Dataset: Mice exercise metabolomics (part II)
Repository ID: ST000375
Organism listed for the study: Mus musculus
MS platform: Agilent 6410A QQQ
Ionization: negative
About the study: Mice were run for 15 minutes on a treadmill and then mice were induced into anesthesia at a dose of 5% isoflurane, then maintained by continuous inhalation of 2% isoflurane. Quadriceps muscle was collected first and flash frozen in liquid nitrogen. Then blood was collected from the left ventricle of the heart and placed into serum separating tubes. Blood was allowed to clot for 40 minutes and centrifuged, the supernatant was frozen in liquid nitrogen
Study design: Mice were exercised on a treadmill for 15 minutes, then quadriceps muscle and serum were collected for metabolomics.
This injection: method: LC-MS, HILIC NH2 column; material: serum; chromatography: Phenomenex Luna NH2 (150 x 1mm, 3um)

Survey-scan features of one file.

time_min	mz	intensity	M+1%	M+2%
9.42	271.090	1.9e3	-	-
9.46	247.047	1.4e4	12	42
9.46	208.938	3.8e3	-	-
9.47	255.237	9.1e3	-	-
9.56	232.928	2.7e3	-	-
9.59	233.047	2.1e3	-	-
9.67	233.050	2.5e3	-	-
9.67	256.240	1.9e3	-	-
9.80	208.075	3.5e3	-	-
9.89	194.945	2.3e3	-	-
9.92	173.962	2.1e3	-	-
9.94	249.036	3.0e3	-	-
9.95	61.992	2.4e3	-	-
9.99	176.985	3.5e3	-	-
9.99	194.942	2.2e3	-	-
10.04	177.045	2.4e3	-	-
10.27	233.051	2.6e3	-	-
10.35	232.930	2.6e3	-	-
10.37	176.050	4.2e3	-	-
10.37	136.941	2.5e3	-	-
10.44	248.980	6.3e3	-	-
10.44	194.944	2.5e3	-	-
10.59	248.977	6.0e3	-	-
10.64	285.104	3.8e3	22	-
10.65	208.074	3.0e3	-	-
10.74	61.992	2.6e3	-	-
10.74	173.962	2.2e3	-	-
10.82	193.059	3.3e3	-	-
10.87	233.049	2.3e3	-	-
11.00	254.963	2.4e3	-	-
11.05	248.978	5.3e3	-	-
11.09	249.040	1.9e3	-	-
11.10	176.988	6.1e3	-	-
11.19	232.928	2.6e3	-	-
11.22	188.943	3.2e3	-	-
11.22	233.050	2.2e3	-	-
11.24	141.021	1.5e4	6	-
11.27	176.048	3.0e3	-	-
11.29	156.958	2.2e3	-	-
11.30	249.036	2.5e3	-	-
11.32	248.977	5.4e3	-	-
11.32	143.113	1.9e3	-	-
11.42	156.956	2.5e3	-	-
11.45	188.946	2.6e3	-	-
11.45	254.964	2.4e3	-	-
11.49	188.943	2.7e3	-	-
11.52	194.945	2.9e3	-	-
11.54	254.962	1.9e3	-	-
11.65	194.943	2.7e3	-	-
11.69	116.967	4.2e3	-	-
11.69	122.972	2.7e3	-	-
11.72	249.040	2.2e3	18	-
11.82	176.049	3.4e3	-	-
11.92	122.974	2.1e3	-	-
11.94	249.038	2.3e3	15	-
11.97	156.959	1.9e3	-	-
12.00	173.962	2.3e3	-	-
12.02	247.048	5.3e3	-	-
12.12	254.966	2.3e3	-	-
12.22	208.074	2.5e3	-	-
12.25	136.941	3.4e3	-	-
12.32	285.103	2.8e3	-	-
12.34	249.037	2.6e3	-	-
12.40	249.041	2.9e3	-	-
12.50	208.939	1.9e3	-	-
12.52	173.962	2.4e3	-	-
12.54	174.960	2.1e3	-	-
12.62	154.951	9.5e3	-	-
12.64	232.928	3.9e3	-	-
12.70	249.046	2.1e3	-	-
12.70	433.306	1.9e3	-	-
12.72	175.055	2.2e4	-	-
12.72	232.936	4.4e3	-	-
12.72	176.994	3.2e3	-	-
12.72	61.998	2.4e3	-	-
12.74	248.984	4.4e3	-	-
12.74	59.023	3.6e3	-	-
12.74	173.969	2.1e3	-	-
12.75	119.029	3.2e3	-	-
12.75	285.112	2.6e3	-	-
12.80	59.018	3.2e3	-	-
12.84	247.048	4.8e3	-	-
12.85	141.023	6.1e3	7	-
12.85	157.127	2.4e3	-	-
12.87	283.269	3.0e3	22	-
12.89	172.962	1.9e4	-	-
12.92	255.239	5.5e3	16	-
12.92	285.105	2.6e3	-	-
12.94	193.060	2.5e3	17	-
12.94	122.972	1.9e3	-	-
12.95	249.039	2.4e3	-	-
12.97	122.974	2.0e3	-	-
13.02	248.979	4.6e3	-	-
13.02	116.969	2.8e3	-	-
13.04	176.986	2.6e3	-	-
13.04	286.918	2.4e3	-	-
13.14	249.036	2.3e3	-	-
13.22	154.952	1.0e4	-	-
13.22	208.074	2.4e3	-	-
13.25	249.039	2.7e3	-	-
13.30	207.074	1.1e4	-	-
13.30	136.941	3.2e3	-	-
13.32	176.989	1.9e3	-	-
13.34	285.104	2.2e3	-	-
13.42	210.932	2.2e3	-	-
13.44	286.916	3.2e3	-	-
13.74	208.074	2.3e3	-	-
13.79	325.024	2.1e3	-	-
13.80	157.130	2.3e3	-	-
13.85	175.048	1.8e4	-	-
13.85	247.048	3.7e3	-	-
13.85	141.023	2.5e3	-	-
13.89	210.936	2.3e3	-	-
13.90	249.038	2.3e3	-	-
13.92	285.105	2.2e3	-	-
13.94	141.021	2.2e3	-	-
14.20	194.909	2.0e3	-	-
14.42	173.964	1.9e3	-	-
14.45	208.939	5.4e3	-	-
14.45	136.941	3.0e3	-	-
14.55	172.962	1.8e4	-	-
14.57	286.916	7.5e3	-	-
14.69	433.299	3.1e3	-	-
14.74	174.961	2.1e3	-	-
14.80	207.074	8.6e3	-	-
14.87	136.941	3.3e3	-	-
15.04	234.928	2.2e3	-	-
15.05	288.914	4.7e3	-	-
15.05	292.896	2.7e3	-	-
15.05	249.034	1.9e3	-	-
15.07	208.074	2.4e3	-	-
15.12	233.929	2.5e3	-	-
15.12	364.893	2.3e3	-	-
15.12	982.997	2.1e3	-	-
15.17	248.977	5.5e3	-	-
15.20	234.928	2.2e3	-	-
15.24	157.128	2.3e3	-	-
15.24	283.269	2.3e3	-	-
15.24	310.906	2.2e3	-	-
15.25	232.929	1.4e4	-	-
15.25	306.081	3.1e3	18	-
15.29	208.939	8.5e3	-	-
15.34	286.916	8.3e3	-	-
15.37	431.233	2.6e3	-	-
15.39	343.219	2.0e3	-	-
15.44	247.052	2.9e3	-	-
15.44	272.888	2.2e3	-	-
15.47	315.187	3.1e3	17	-
15.52	449.293	1.9e3	-	-
15.54	301.173	2.0e3	-	-
15.54	336.903	2.0e3	-	-
15.60	207.074	9.5e3	-	-
15.62	210.937	3.8e3	-	-
15.64	136.942	3.3e3	-	-
15.65	194.912	4.7e3	-	-
15.65	365.186	2.7e3	-	-
15.67	259.119	1.9e3	-	-
15.72	307.145	7.6e3	16	-
15.72	321.159	3.5e3	-	-
15.75	329.038	2.6e3	-	-
15.75	174.961	2.6e3	-	-
15.77	231.096	3.4e3	-	-
15.77	194.939	2.8e3	-	-
15.79	263.118	9.5e3	13	-
15.80	176.050	2.7e3	-	-
15.80	245.107	2.3e3	-	-
15.82	275.118	1.9e3	-	-
15.84	285.100	2.9e3	22	-
15.84	325.168	2.8e3	-	-
15.84	243.163	2.6e3	-	-
15.87	248.979	3.5e3	-	-
15.87	225.073	2.8e3	-	-
15.87	219.090	2.3e3	-	-
15.87	288.972	1.9e3	-	-
15.89	201.117	3.7e3	-	-
15.89	344.010	3.4e3	19	-
15.90	201.112	2.8e3	-	-
15.90	215.134	2.6e3	-	-
15.90	283.270	2.0e3	-	-
15.92	175.048	1.9e4	-	-
15.92	211.062	6.3e3	-	-
15.92	191.061	3.3e3	-	-
15.94	161.051	5.6e3	-	-
15.95	173.086	5.5e3	-	-
15.95	197.017	1.9e3	-	-
15.97	173.965	2.3e3	-	-
15.99	131.045	2.7e3	-	-
15.99	285.109	2.5e3	-	-
15.99	141.026	1.9e3	-	-
16.00	145.062	2.6e3	-	-
16.02	117.029	2.4e3	-	-
16.04	248.984	3.4e3	-	-
16.05	137.039	1.1e5	-	-
16.05	119.029	2.9e4	2	-
16.05	241.014	7.4e3	-	-
16.05	74.034	4.4e3	-	-
16.05	240.016	2.0e3	-	-
16.07	318.991	3.4e3	-	-
16.07	133.024	2.1e3	-	-
16.09	147.041	4.7e3	10	-
16.09	136.036	2.6e3	-	-
16.09	176.056	2.6e3	-	-
16.09	258.934	2.3e3	-	-
16.10	174.970	1.9e3	-	-
16.12	194.949	2.1e3	-	-
16.15	286.921	4.4e3	-	-
16.15	188.991	2.1e3	-	-
16.17	255.240	4.5e3	-	-
16.17	136.947	3.7e3	-	-
16.20	138.979	2.6e4	-	-
16.20	283.275	2.3e3	24	-
16.22	248.979	3.6e3	-	-
16.24	129.028	4.3e3	-	-
16.24	174.964	2.2e3	-	-
16.24	264.051	1.9e3	-	-
16.25	265.050	2.8e4	-	-
16.27	154.959	1.2e4	-	-
16.27	210.940	2.5e3	-	-
16.27	193.063	1.9e3	-	-
16.29	171.073	1.3e4	-	-
16.29	127.083	4.3e3	-	-
16.34	96.968	2.9e3	-	-
16.34	194.912	2.9e3	-	-
16.35	252.921	7.3e3	-	-
16.35	118.949	3.4e3	-	-
16.35	348.915	3.4e3	-	-
16.35	283.270	2.3e3	-	-
16.35	330.901	2.2e3	-	-
16.35	274.901	1.9e3	-	-
16.39	288.957	2.3e4	16	11
16.39	366.934	8.9e3	24	19
16.39	198.962	5.2e3	-	-
16.39	270.946	3.7e3	-	-
16.39	444.912	2.8e3	31	-
16.39	365.938	2.3e3	-	-
16.40	287.960	5.2e3	-	-
16.40	174.963	2.4e3	-	-
16.42	88.995	3.2e3	-	-
16.42	340.937	2.8e3	25	-
16.42	348.923	2.3e3	-	-
16.44	258.929	2.6e3	-	-
16.45	283.273	1.9e3	-	-
16.50	176.051	2.9e3	-	-
16.54	232.932	1.1e4	-	-
16.54	194.939	2.6e3	-	-
16.54	233.932	2.3e3	-	-
16.55	247.054	2.4e3	-	-
16.57	210.939	3.3e3	-	-
16.62	361.080	6.3e4	-	-
16.62	360.079	8.1e3	-	-
16.62	383.061	4.8e3	-	-
16.70	165.024	7.3e4	8	2
16.70	121.035	5.6e4	8	1
16.70	77.045	4.4e3	-	-
16.75	141.022	2.2e3	-	-
16.77	174.960	3.6e3	-	-
16.80	285.107	1.9e3	-	-
16.85	234.927	2.3e3	-	-
16.92	234.927	3.9e3	-	-
16.94	174.956	8.2e3	-	-
16.97	288.953	2.6e3	-	-
17.02	288.916	3.9e3	-	-
17.05	247.055	2.3e3	-	-
17.17	174.959	4.2e3	-	-
17.17	181.019	2.2e3	-	-
17.24	208.941	9.7e3	12	-
17.34	288.919	4.9e3	-	-
17.42	116.966	3.7e3	-	-
17.44	194.912	3.4e4	-	-
17.44	272.888	1.1e4	28	18
17.44	176.900	5.6e3	18	9
17.44	196.909	3.8e3	-	-
17.44	116.933	3.7e3	12	-
17.44	192.914	2.5e3	-	-
17.45	195.912	5.4e3	-	-
17.45	196.912	3.4e3	-	-
17.47	233.929	2.6e3	-	-
17.52	175.049	1.9e4	-	-
17.52	285.106	2.1e3	-	-
17.52	233.051	2.0e3	-	-
17.52	141.019	2.0e3	-	-
17.59	196.914	2.0e3	-	-
17.62	283.271	2.1e3	-	-
17.64	121.035	4.0e3	-	-
17.65	285.107	2.2e3	-	-
17.65	122.973	1.9e3	-	-
17.80	116.967	3.7e3	-	-
17.80	364.894	2.3e3	-	-
17.80	233.052	2.0e3	-	-
17.87	210.939	5.3e3	-	-
17.89	156.954	2.5e3	-	-
17.92	310.907	2.7e3	-	-
17.94	248.980	2.3e3	-	-
17.95	347.045	6.7e3	15	-
17.97	194.938	3.4e3	-	-
18.00	288.918	4.9e3	-	-
18.00	208.076	2.5e3	-	-
18.00	343.078	2.4e3	-	-
18.04	121.034	2.9e3	-	-
18.07	433.300	3.2e3	-	-
18.12	232.930	1.9e4	-	-
18.12	210.937	5.2e3	-	-
18.17	233.929	3.3e3	-	-
18.20	258.927	3.6e3	-	-
18.20	189.045	2.6e3	-	-
18.20	122.974	2.0e3	-	-
18.24	255.238	4.3e3	-	-
18.24	449.295	2.1e3	-	-
18.27	136.942	5.0e3	-	-
18.27	234.928	2.9e3	-	-
18.27	248.980	2.2e3	-	-
18.30	174.961	3.4e3	-	-
18.30	233.054	2.0e3	-	-
18.32	208.074	2.4e3	-	-
18.34	232.931	1.9e4	-	-
18.39	247.052	2.8e3	18	-
18.40	176.053	2.3e3	-	-
18.42	233.049	2.2e3	-	-
18.44	210.934	4.8e3	-	-
18.47	194.910	3.5e3	19	-
18.50	283.272	2.0e3	-	-
18.57	301.018	1.6e4	9	6
18.57	378.995	1.5e4	14	13
18.57	377.997	4.0e3	-	-
18.59	197.045	1.5e5	0	2
18.59	191.025	2.5e4	9	-
18.59	116.031	1.8e4	-	-
18.59	196.042	4.4e3	-	-
18.59	300.021	4.1e3	-	-
18.59	134.041	4.0e3	-	-
18.59	179.034	3.0e3	-	-
18.59	294.999	3.0e3	12	-
18.59	431.118	2.4e3	-	-
18.59	456.974	2.4e3	-	-
18.60	417.101	5.7e3	15	-
18.60	111.014	1.9e3	-	-
18.62	372.975	2.7e3	26	-
18.69	255.239	3.8e3	-	-
18.70	232.931	1.6e4	-	-
18.70	136.944	4.7e3	-	-
18.84	194.911	3.7e3	-	-
18.85	165.029	2.6e3	-	-
18.90	176.054	2.2e3	-	-
18.92	176.050	2.9e3	-	-
18.94	233.049	2.0e3	-	-
18.95	234.929	3.1e3	-	-
18.97	174.960	3.4e3	-	-
19.02	233.929	2.9e3	-	-
19.04	288.915	4.4e3	-	-
19.04	186.978	2.0e3	-	-
19.05	156.954	2.4e3	-	-
19.07	191.026	3.7e3	-	-
19.10	209.012	2.9e3	-	-
19.12	165.025	3.5e3	15	-
19.12	156.950	3.4e3	-	-
19.14	167.984	1.3e4	-	-
19.14	323.938	8.2e3	15	13
19.14	78.964	4.7e3	-	-
19.14	401.915	4.0e3	19	-
19.14	234.925	3.3e3	15	-
19.14	227.950	3.3e3	-	-
19.15	245.960	5.8e3	-	-
19.15	149.972	2.5e3	-	-
19.22	233.054	1.9e3	-	-
19.25	287.919	2.0e3	-	-
19.29	194.941	3.7e3	-	-
19.30	194.944	3.7e3	-	-
19.34	285.104	1.9e3	-	-
19.37	176.052	2.7e3	-	-
19.37	248.981	2.0e3	-	-
19.42	288.918	5.2e3	-	-
19.45	234.929	3.4e3	-	-
19.47	364.897	2.2e3	-	-
19.55	247.051	2.5e3	-	-
19.55	208.075	2.2e3	-	-
19.57	194.944	3.9e3	-	-
19.59	232.930	2.1e4	15	-
19.59	136.942	6.4e3	-	-
19.60	210.937	5.8e3	-	-
19.62	173.963	4.3e3	-	-
19.72	176.049	2.4e3	-	-
19.80	174.962	4.0e3	-	-
19.82	208.940	1.2e4	-	-
19.82	255.241	3.6e3	-	-
19.85	194.943	3.7e3	-	-
19.85	176.051	2.9e3	-	-
19.85	287.918	2.2e3	-	-
19.87	286.920	1.0e4	-	-
19.92	345.015	1.0e4	-	-
19.92	247.051	2.2e3	-	-
19.94	366.996	2.6e3	-	-
20.04	210.937	5.9e3	-	-
20.10	134.978	2.1e3	-	-
20.24	233.050	2.4e3	-	-
20.29	247.053	2.4e3	-	-
20.37	194.944	4.5e3	-	-
20.37	233.930	3.5e3	-	-
20.40	208.074	2.6e3	-	-
20.42	234.929	3.3e3	-	-
20.45	364.894	2.5e3	-	-
